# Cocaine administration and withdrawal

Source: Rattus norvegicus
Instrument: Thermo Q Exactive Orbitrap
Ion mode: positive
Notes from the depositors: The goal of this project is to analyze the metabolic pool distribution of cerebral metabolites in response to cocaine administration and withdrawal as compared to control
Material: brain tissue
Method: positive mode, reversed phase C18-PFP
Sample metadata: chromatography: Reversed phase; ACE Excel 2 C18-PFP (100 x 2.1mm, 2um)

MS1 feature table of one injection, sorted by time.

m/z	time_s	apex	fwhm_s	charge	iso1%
146.2	31	1.1e6	4	-	-
154.8	31	1.4e5	3	-	-
149.0	32	1.3e5	4	-	-
136.9	33	8.2e5	4	-	-
164.8	33	4.7e5	3	-	-
138.2	33	2.3e5	4	-	-
119.1	33	2.3e5	4	-	-
166.1	33	2.2e5	4	-	-
232.8	33	1.6e5	4	-	-
121.1	33	1.3e5	4	-	-
123.0	33	9.2e6	4	1	14
150.9	33	4.8e6	4	1	15
218.8	33	1.5e6	4	-	-
105.1	33	1.5e6	4	1	12
166.9	33	4.9e5	4	-	-
220.8	33	4.9e5	4	1	18
138.9	33	4.6e5	4	1	5
133.1	33	4.3e5	4	1	14
89.2	33	2.8e5	3	-	-
103.3	33	6.7e5	4	-	-
219.9	33	4.7e5	4	-	-
178.8	33	3.5e5	4	-	-
246.8	33	1.4e5	4	-	-
234.8	33	1.4e5	4	-	-
147.1	34	4.0e6	2	1	7
207.0	36	3.1e5	3	-	-
185.1	36	2.2e5	3	-	-
342.8	36	1.9e5	2	-	-
168.9	37	6.2e5	3	-	-
191.0	37	4.8e5	3	1	5
107.1	37	4.2e5	3	-	-
275.0	37	2.2e5	2	-	-
290.9	37	1.5e5	3	-	-
358.9	37	1.4e5	2	-	-
494.8	37	1.3e5	3	1	29
510.7	37	1.3e5	3	1	32
326.8	37	1.3e5	2	-	-
213.1	37	3.3e5	1	-	-
194.1	37	2.9e5	3	-	-
168.3	37	1.4e5	4	-	-
